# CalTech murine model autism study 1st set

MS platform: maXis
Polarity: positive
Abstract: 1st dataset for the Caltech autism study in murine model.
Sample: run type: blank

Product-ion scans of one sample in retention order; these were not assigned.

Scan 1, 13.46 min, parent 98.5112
1) 97.0067 <161>
2) 96.0094 <183>
3) 93.0006 <49>
4) 88.0038 <86>
5) 87.0031 <999>
6) 86.0088 <118>
7) 79.9964 <56>
8) 78.9982 <130>
9) 77.9987 <522>
10) 76.9995 <142>

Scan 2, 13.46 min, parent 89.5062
1) 87.0035 <999>
2) 86.0056 <103>
3) 82.9971 <70>
4) 77.9982 <297>
5) 77.0002 <22>

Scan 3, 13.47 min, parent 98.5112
1) 97.0076 <267>
2) 96.0088 <360>
3) 95.0113 <187>
4) 90.0038 <124>
5) 88.0036 <253>
6) 87.0032 <999>
7) 86.0039 <88>
8) 82.9955 <94>
9) 78.9993 <228>
10) 77.9990 <405>

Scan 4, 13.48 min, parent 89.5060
1) 88.0052 <27>
2) 87.0032 <999>
3) 86.9391 <22>
4) 86.0057 <94>
5) 82.9955 <46>
6) 77.9978 <383>

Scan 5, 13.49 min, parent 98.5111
1) 97.0106 <84>
2) 96.0090 <442>
3) 92.9737 <52>
4) 90.0090 <60>
5) 88.0037 <213>
6) 87.0025 <999>
7) 86.0058 <233>
8) 78.9980 <50>
9) 78.9822 <50>
10) 77.9986 <490>

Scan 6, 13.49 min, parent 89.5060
1) 88.0040 <37>
2) 87.0032 <999>
3) 86.0050 <79>
4) 82.9966 <73>
5) 77.9980 <386>

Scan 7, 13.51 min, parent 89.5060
1) 87.0033 <999>
2) 86.0055 <124>
3) 82.9963 <60>
4) 81.9987 <32>
5) 77.9979 <329>
6) 77.0001 <24>

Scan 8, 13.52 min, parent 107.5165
1) 98.9442 <555>
2) 97.9472 <666>
3) 96.9922 <599>
4) 87.0049 <644>
5) 86.0041 <621>
6) 76.9976 <999>
7) 75.0088 <511>

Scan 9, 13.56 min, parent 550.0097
1) 538.5011 <160>
2) 529.0005 <57>
3) 527.9842 <150>
4) 527.4896 <221>
5) 526.9910 <999>
6) 518.4858 <70>
7) 321.9277 <54>
8) 229.9218 <107>
9) 133.9681 <88>
10) 115.9589 <297>

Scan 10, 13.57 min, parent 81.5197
1) 79.0174 <999>
2) 78.9582 <33>
3) 77.9941 <33>
4) 77.0019 <26>

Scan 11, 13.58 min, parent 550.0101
1) 539.0001 <134>
2) 538.4943 <152>
3) 527.9948 <208>
4) 527.4946 <371>
5) 526.9910 <999>
6) 525.9956 <97>
7) 517.9866 <103>
8) 168.9416 <63>
9) 133.9681 <148>
10) 115.9592 <470>

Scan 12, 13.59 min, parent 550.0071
1) 538.5040 <45>
2) 536.9986 <40>
3) 528.9902 <73>
4) 527.9911 <80>
5) 527.4985 <192>
6) 526.9926 <999>
7) 525.9913 <86>
8) 517.9903 <114>
9) 133.9691 <78>
10) 115.9575 <275>

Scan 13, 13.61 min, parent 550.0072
1) 538.5023 <91>
2) 537.0062 <55>
3) 528.9860 <56>
4) 527.9918 <95>
5) 527.4915 <136>
6) 526.9925 <999>
7) 517.9845 <62>
8) 133.9707 <101>
9) 115.9580 <492>
10) 113.9629 <103>

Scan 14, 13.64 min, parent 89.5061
1) 87.0032 <999>
2) 86.0052 <66>
3) 82.9956 <87>
4) 77.9979 <364>
5) 77.0003 <26>

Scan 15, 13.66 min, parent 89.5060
1) 88.0035 <37>
2) 87.0030 <999>
3) 86.0058 <45>
4) 82.9955 <94>
5) 77.9980 <368>
6) 77.0000 <21>

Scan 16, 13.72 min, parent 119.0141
1) 113.9650 <241>
2) 112.9801 <193>
3) 108.9584 <167>
4) 108.9126 <225>
5) 108.0158 <999>
6) 107.0169 <267>
7) 99.0106 <596>
8) 98.9396 <261>
9) 97.0134 <465>
10) 87.0038 <225>

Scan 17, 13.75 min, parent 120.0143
1) 114.9805 <134>
2) 113.9625 <327>
3) 112.9764 <158>
4) 111.9674 <103>
5) 109.0049 <189>
6) 108.0139 <999>
7) 99.0111 <209>
8) 97.9507 <156>
9) 89.9597 <94>
10) 87.0044 <193>

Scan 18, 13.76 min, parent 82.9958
1) 82.9948 <509>
2) 80.0154 <129>
3) 77.9973 <999>
4) 77.0004 <67>

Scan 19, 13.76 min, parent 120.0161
1) 113.9624 <551>
2) 112.9781 <280>
3) 111.9646 <510>
4) 109.0047 <234>
5) 108.9606 <226>
6) 108.0135 <999>
7) 106.0210 <123>
8) 99.0105 <670>
9) 87.9459 <123>
10) 78.9963 <115>

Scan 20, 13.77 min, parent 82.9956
1) 82.9953 <374>
2) 79.5183 <169>
3) 77.9985 <999>
4) 76.5156 <269>

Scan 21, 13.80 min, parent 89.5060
1) 87.0033 <999>
2) 86.0063 <58>
3) 82.9952 <93>
4) 77.9980 <389>
5) 77.0007 <22>

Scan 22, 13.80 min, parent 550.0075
1) 538.5020 <94>
2) 527.9946 <83>
3) 527.4941 <192>
4) 526.9926 <999>
5) 525.9943 <82>
6) 247.9294 <36>
7) 229.9189 <73>
8) 133.9700 <83>
9) 115.9588 <218>
10) 113.9636 <37>

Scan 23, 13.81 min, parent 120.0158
1) 113.9629 <999>
2) 112.9804 <571>
3) 109.0143 <341>
4) 108.8438 <254>
5) 108.0149 <974>
6) 99.0094 <354>
7) 97.9491 <335>
8) 97.0145 <602>
9) 96.0082 <465>
10) 87.0027 <527>

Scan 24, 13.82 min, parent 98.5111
1) 97.0096 <168>
2) 96.0082 <494>
3) 90.9458 <101>
4) 90.0091 <80>
5) 88.9290 <62>
6) 88.0020 <50>
7) 87.0039 <999>
8) 86.0062 <214>
9) 77.9975 <548>
10) 77.0016 <54>

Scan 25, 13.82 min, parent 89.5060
1) 87.0033 <999>
2) 86.0049 <89>
3) 82.9960 <81>
4) 77.9980 <357>
5) 76.9998 <33>

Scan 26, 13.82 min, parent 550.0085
1) 538.5011 <61>
2) 527.9991 <52>
3) 527.4930 <177>
4) 526.9920 <999>
5) 525.9984 <75>
6) 250.9128 <39>
7) 247.9340 <44>
8) 229.9211 <48>
9) 133.9687 <43>
10) 115.9572 <215>

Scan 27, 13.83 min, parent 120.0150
1) 118.0195 <70>
2) 117.0126 <125>
3) 113.9625 <108>
4) 112.9811 <165>
5) 111.9675 <165>
6) 109.0075 <90>
7) 108.0145 <999>
8) 99.0104 <125>
9) 97.9511 <114>
10) 97.0161 <73>

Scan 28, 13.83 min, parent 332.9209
1) 310.9066 <239>
2) 309.9102 <999>
3) 306.3388 <265>
4) 281.9078 <585>
5) 263.9018 <559>
6) 245.8881 <534>
7) 236.8798 <295>
8) 222.8999 <504>
9) 218.8694 <307>
10) 204.8843 <435>

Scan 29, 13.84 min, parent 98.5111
1) 97.0087 <45>
2) 96.0080 <261>
3) 95.0096 <47>
4) 88.9997 <52>
5) 88.0028 <37>
6) 87.0033 <999>
7) 86.0066 <95>
8) 82.9954 <97>
9) 77.9980 <428>
10) 77.0020 <83>

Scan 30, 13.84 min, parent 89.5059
1) 87.0034 <999>
2) 86.0057 <86>
3) 82.9962 <79>
4) 77.9979 <307>
5) 77.0010 <28>

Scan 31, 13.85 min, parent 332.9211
1) 309.9074 <999>
2) 308.8965 <246>
3) 291.8897 <337>
4) 281.9178 <237>
5) 263.8996 <316>
6) 254.8892 <188>
7) 245.8906 <501>
8) 214.8848 <228>
9) 208.8774 <191>
10) 204.8853 <349>

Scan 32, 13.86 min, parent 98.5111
1) 96.0087 <255>
2) 90.9481 <22>
3) 88.0035 <22>
4) 87.0029 <999>
5) 86.0058 <80>
6) 85.1090 <25>
7) 82.9952 <100>
8) 77.9980 <220>
9) 76.9972 <36>

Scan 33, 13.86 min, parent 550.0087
1) 538.5025 <96>
2) 527.9915 <112>
3) 527.4939 <222>
4) 526.9915 <999>
5) 525.9960 <123>
6) 517.9826 <40>
7) 470.9804 <35>
8) 229.9201 <47>
9) 133.9688 <79>
10) 115.9582 <329>

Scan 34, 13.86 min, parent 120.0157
1) 113.9622 <610>
2) 112.9792 <294>
3) 109.0028 <104>
4) 108.0379 <89>
5) 108.0134 <999>
6) 107.0290 <89>
7) 99.9570 <76>
8) 99.0066 <171>
9) 90.9476 <73>
10) 88.9518 <149>

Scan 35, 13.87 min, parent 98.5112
1) 97.0109 <29>
2) 96.0082 <225>
3) 95.0100 <30>
4) 90.9456 <49>
5) 88.0002 <67>
6) 87.0038 <999>
7) 86.9804 <36>
8) 86.0048 <85>
9) 82.9948 <59>
10) 77.9986 <326>

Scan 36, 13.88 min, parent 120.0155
1) 117.0383 <64>
2) 113.9632 <241>
3) 112.9797 <145>
4) 109.0209 <70>
5) 108.0149 <999>
6) 101.0681 <88>
7) 99.0098 <448>
8) 96.0115 <59>
9) 91.0494 <59>
10) 87.0094 <105>

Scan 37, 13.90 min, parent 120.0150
1) 117.9941 <79>
2) 117.0139 <125>
3) 114.9815 <108>
4) 113.9632 <440>
5) 112.9787 <369>
6) 111.9664 <145>
7) 109.0089 <98>
8) 108.0136 <999>
9) 96.0060 <157>
10) 87.0093 <118>

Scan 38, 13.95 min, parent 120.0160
1) 117.0155 <190>
2) 113.9625 <652>
3) 112.9763 <351>
4) 111.9659 <194>
5) 108.0130 <999>
6) 99.9587 <200>
7) 99.0084 <254>
8) 96.0105 <204>
9) 89.9637 <157>
10) 78.9841 <124>

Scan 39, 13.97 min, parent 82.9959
1) 82.9960 <307>
2) 79.0194 <145>
3) 77.9980 <999>
4) 77.0016 <127>

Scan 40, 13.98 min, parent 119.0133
1) 119.0142 <413>
2) 116.9964 <331>
3) 112.9777 <293>
4) 108.0136 <999>
5) 107.9513 <278>
6) 107.0166 <158>
7) 99.0103 <383>
8) 98.0125 <240>
9) 86.9956 <203>
10) 85.9423 <225>

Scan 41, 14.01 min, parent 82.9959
1) 82.9971 <191>
2) 79.5231 <147>
3) 77.9968 <999>
4) 76.9994 <77>
5) 75.4954 <165>

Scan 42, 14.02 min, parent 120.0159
1) 118.0114 <75>
2) 113.9622 <203>
3) 111.9670 <99>
4) 109.0054 <157>
5) 108.0141 <999>
6) 102.0088 <75>
7) 101.0024 <104>
8) 99.0072 <68>
9) 88.0065 <73>
10) 87.0054 <73>

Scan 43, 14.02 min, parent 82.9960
1) 82.9955 <194>
2) 79.5182 <163>
3) 77.9977 <999>
4) 77.0018 <117>
5) 75.4952 <163>

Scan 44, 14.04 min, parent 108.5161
1) 99.9477 <58>
2) 98.0142 <122>
3) 97.0019 <82>
4) 96.0081 <152>
5) 87.0030 <999>
6) 86.0038 <122>
7) 82.9968 <42>
8) 81.9987 <101>
9) 77.9993 <138>
10) 77.0000 <84>

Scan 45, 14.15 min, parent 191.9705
1) 191.9687 <999>
2) 173.9751 <205>
3) 173.9592 <358>
4) 155.9746 <159>
5) 150.9677 <245>
6) 150.9353 <264>
7) 149.9618 <167>
8) 149.9378 <167>
9) 142.9518 <224>
10) 132.9572 <347>

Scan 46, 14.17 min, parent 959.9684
1) 959.9716 <999>
2) 958.0026 <175>
3) 922.0047 <111>
4) 895.9376 <88>
5) 844.2235 <114>
6) 800.7511 <88>
7) 749.9455 <114>
8) 662.3317 <99>
9) 510.5062 <111>
10) 387.4701 <93>

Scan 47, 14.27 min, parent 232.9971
1) 192.9391 <128>
2) 191.9708 <999>
3) 190.9556 <146>
4) 174.9672 <187>
5) 173.9607 <644>
6) 172.9723 <137>
7) 168.9417 <165>
8) 148.9718 <140>
9) 142.9503 <268>
10) 132.9572 <159>

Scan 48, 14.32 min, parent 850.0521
1) 850.0463 <268>
2) 808.9952 <123>
3) 808.0011 <999>
4) 675.9713 <141>
5) 638.6653 <66>
6) 543.9565 <75>
7) 532.3917 <63>
8) 367.9488 <89>
9) 320.9134 <52>
10) 153.9891 <63>

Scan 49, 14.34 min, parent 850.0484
1) 850.0388 <494>
2) 810.0159 <76>
3) 809.0071 <157>
4) 808.0024 <999>
5) 735.2072 <84>
6) 693.9901 <73>
7) 561.7774 <97>
8) 543.9560 <94>
9) 517.3039 <97>
10) 470.3618 <89>

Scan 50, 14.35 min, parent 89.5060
1) 87.0030 <999>
2) 86.0078 <114>
3) 82.9958 <162>
4) 79.0150 <44>
5) 78.9968 <25>
6) 78.0999 <27>
7) 77.9981 <312>

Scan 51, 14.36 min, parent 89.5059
1) 88.0036 <36>
2) 87.0029 <999>
3) 86.0057 <112>
4) 82.9940 <82>
5) 77.9984 <343>

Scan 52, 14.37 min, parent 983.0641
1) 923.0203 <213>
2) 922.0084 <999>
3) 899.6584 <43>
4) 789.9785 <69>
5) 789.9507 <63>
6) 659.6267 <41>
7) 523.9449 <41>
8) 455.5380 <53>
9) 453.9526 <46>
10) 321.9313 <129>

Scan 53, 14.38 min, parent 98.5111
1) 96.9958 <162>
2) 96.0060 <162>
3) 87.0033 <999>
4) 77.9975 <112>

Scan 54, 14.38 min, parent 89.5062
1) 89.5051 <79>
2) 87.0039 <999>
3) 86.5107 <79>
4) 82.9980 <87>
5) 79.5641 <69>
6) 78.4941 <79>
7) 77.9978 <772>
8) 77.4994 <153>

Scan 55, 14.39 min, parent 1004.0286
1) 944.9949 <148>
2) 943.9825 <999>
3) 908.6995 <129>
4) 845.2347 <124>
5) 644.0298 <148>
6) 623.7649 <119>
7) 558.6132 <114>
8) 434.7271 <134>
9) 426.7666 <134>
10) 344.8361 <183>

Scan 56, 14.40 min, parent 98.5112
1) 96.0104 <380>
2) 87.0025 <999>
3) 77.9927 <539>

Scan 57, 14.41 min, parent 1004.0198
1) 945.7493 <91>
2) 944.9965 <82>
3) 944.9619 <82>
4) 943.9825 <999>
5) 922.0091 <135>
6) 795.8924 <98>
7) 721.5233 <104>
8) 596.6151 <82>
9) 595.7228 <85>
10) 414.9405 <91>

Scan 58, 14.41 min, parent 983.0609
1) 923.0066 <186>
2) 922.0128 <999>
3) 790.2845 <74>
4) 789.9846 <104>
5) 677.9757 <88>
6) 643.0972 <64>
7) 527.6028 <67>
8) 460.8668 <57>
9) 431.8463 <60>
10) 359.9495 <88>

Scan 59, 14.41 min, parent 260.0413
1) 219.0113 <170>
2) 195.0179 <710>
3) 185.9835 <153>
4) 177.0063 <684>
5) 175.9831 <344>
6) 158.9950 <999>
7) 140.0035 <242>
8) 116.9847 <251>
9) 98.9741 <697>
10) 97.1031 <145>

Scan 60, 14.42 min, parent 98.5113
1) 96.0119 <520>
2) 87.0036 <571>
3) 78.0016 <999>
4) 77.0447 <204>

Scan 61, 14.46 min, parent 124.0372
1) 124.0378 <999>
2) 121.0206 <54>
3) 114.9676 <72>
4) 113.9596 <167>
5) 109.9448 <54>
6) 106.0287 <62>
7) 100.9436 <70>
8) 99.9441 <49>
9) 84.9524 <60>
10) 78.0321 <72>

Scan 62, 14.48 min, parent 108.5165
1) 97.0008 <333>
2) 96.0079 <999>
3) 88.0034 <533>
4) 86.9995 <466>
5) 86.0053 <853>
6) 77.9976 <999>
7) 76.9992 <666>

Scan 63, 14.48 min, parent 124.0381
1) 124.0386 <999>
2) 117.9741 <48>
3) 113.9629 <257>
4) 84.9602 <41>
5) 77.0377 <43>

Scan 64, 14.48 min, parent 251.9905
1) 227.9379 <999>
2) 209.9261 <433>
3) 186.9361 <237>
4) 178.9232 <246>
5) 172.9831 <141>
6) 171.9745 <187>
7) 168.9264 <201>
8) 167.9118 <278>
9) 160.9095 <297>
10) 140.9565 <228>

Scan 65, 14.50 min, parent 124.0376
1) 124.0386 <999>
2) 113.9615 <91>
3) 99.9475 <87>
4) 98.9246 <46>
5) 84.9593 <159>
6) 83.0595 <26>
7) 78.0333 <41>

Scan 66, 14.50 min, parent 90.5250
1) 88.0242 <69>
2) 88.0008 <73>
3) 87.0038 <999>
4) 82.9955 <119>
5) 79.9962 <47>
6) 77.9978 <360>

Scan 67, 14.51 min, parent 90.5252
1) 88.0030 <97>
2) 87.0722 <63>
3) 87.0033 <999>
4) 86.9792 <82>
5) 77.9965 <220>

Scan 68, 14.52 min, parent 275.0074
1) 233.9815 <245>
2) 232.9760 <202>
3) 215.9807 <263>
4) 214.9847 <173>
5) 209.9810 <170>
6) 191.9715 <999>
7) 173.9625 <675>
8) 142.9537 <451>
9) 132.9570 <671>
10) 130.9645 <231>

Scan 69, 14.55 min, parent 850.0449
1) 850.0471 <434>
2) 809.9971 <93>
3) 809.0093 <162>
4) 808.0045 <999>
5) 737.3036 <76>
6) 675.9883 <228>
7) 655.9835 <79>
8) 507.8106 <81>
9) 475.9768 <88>
10) 425.7601 <83>

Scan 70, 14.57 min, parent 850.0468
1) 850.0435 <271>
2) 809.0077 <160>
3) 808.0010 <999>
4) 675.9767 <121>
5) 629.2034 <60>
6) 626.0651 <56>
7) 563.9659 <60>
8) 360.9488 <80>
9) 245.9400 <84>
10) 234.9203 <60>

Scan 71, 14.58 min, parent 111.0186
1) 109.0307 <124>
2) 99.0126 <444>
3) 96.0103 <168>
4) 93.0181 <112>
5) 92.0136 <124>
6) 87.0030 <999>
7) 82.9965 <292>
8) 80.0056 <160>
9) 79.0164 <112>
10) 77.9970 <539>

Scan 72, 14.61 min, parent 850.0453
1) 809.0137 <126>
2) 808.9249 <99>
3) 808.0002 <999>
4) 807.9235 <79>
5) 807.8859 <74>
6) 695.9996 <134>
7) 675.9736 <64>
8) 411.9395 <119>
9) 391.9451 <77>
10) 123.0533 <82>

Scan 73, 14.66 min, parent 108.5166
1) 96.0083 <329>
2) 87.0058 <999>
3) 86.0031 <493>
4) 77.9928 <356>
5) 77.0681 <178>

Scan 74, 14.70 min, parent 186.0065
1) 181.0274 <237>
2) 163.0179 <613>
3) 158.0133 <188>
4) 146.0187 <201>
5) 145.0044 <303>
6) 144.9819 <188>
7) 143.9596 <191>
8) 116.9865 <307>
9) 98.9731 <999>
10) 84.9596 <218>

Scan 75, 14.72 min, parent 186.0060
1) 176.0196 <168>
2) 164.0258 <219>
3) 163.0145 <901>
4) 162.9898 <211>
5) 145.0094 <312>
6) 144.9814 <265>
7) 143.9672 <176>
8) 140.0020 <281>
9) 98.9745 <999>
10) 84.9613 <211>

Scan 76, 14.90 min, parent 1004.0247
1) 945.0015 <454>
2) 943.9957 <999>
3) 914.0784 <109>
4) 860.6678 <100>
5) 816.1591 <91>
6) 808.6299 <106>
7) 799.1482 <91>
8) 677.9876 <112>
9) 600.5775 <79>
10) 85.0761 <130>

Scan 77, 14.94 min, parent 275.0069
1) 251.9957 <301>
2) 233.9799 <210>
3) 215.9887 <260>
4) 214.9882 <999>
5) 209.9838 <229>
6) 191.9714 <673>
7) 173.9913 <194>
8) 173.9608 <332>
9) 158.9332 <182>
10) 132.9585 <329>

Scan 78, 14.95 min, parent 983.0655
1) 923.0042 <260>
2) 922.0096 <999>
3) 809.3406 <61>
4) 789.9836 <167>
5) 714.6100 <56>
6) 678.9846 <65>
7) 677.9733 <50>
8) 565.9577 <89>
9) 565.6360 <50>
10) 560.2313 <56>

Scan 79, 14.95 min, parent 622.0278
1) 622.0303 <999>
2) 610.2477 <148>
3) 512.3379 <173>
4) 396.9592 <213>
5) 311.9456 <143>
6) 294.8017 <163>
7) 269.9355 <203>
8) 249.9169 <148>
9) 245.9377 <158>
10) 82.0266 <178>

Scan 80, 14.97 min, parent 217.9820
1) 192.9751 <260>
2) 177.0064 <207>
3) 174.9678 <438>
4) 173.9811 <258>
5) 159.0008 <185>
6) 155.9747 <812>
7) 133.9601 <254>
8) 132.9578 <937>
9) 116.9842 <205>
10) 98.9748 <999>

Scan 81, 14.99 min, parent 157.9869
1) 155.9724 <275>
2) 150.9685 <512>
3) 142.9525 <384>
4) 133.9602 <122>
5) 132.9571 <999>
6) 116.9828 <182>
7) 111.9827 <108>
8) 100.9430 <207>
9) 98.9743 <641>
10) 90.9462 <212>

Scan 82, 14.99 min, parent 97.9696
1) 96.0830 <470>
2) 89.0112 <999>
3) 87.0031 <764>
4) 78.9974 <940>

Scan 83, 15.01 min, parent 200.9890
1) 177.0058 <158>
2) 175.9872 <171>
3) 159.9675 <100>
4) 159.9457 <70>
5) 158.9961 <127>
6) 157.9726 <227>
7) 134.9952 <113>
8) 131.9913 <82>
9) 116.9845 <391>
10) 98.9750 <999>

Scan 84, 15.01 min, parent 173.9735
1) 156.9730 <157>
2) 155.9722 <633>
3) 150.9674 <512>
4) 133.9618 <175>
5) 132.9567 <999>
6) 131.9991 <177>
7) 131.9721 <152>
8) 98.9753 <218>
9) 90.9473 <407>
10) 90.9057 <157>
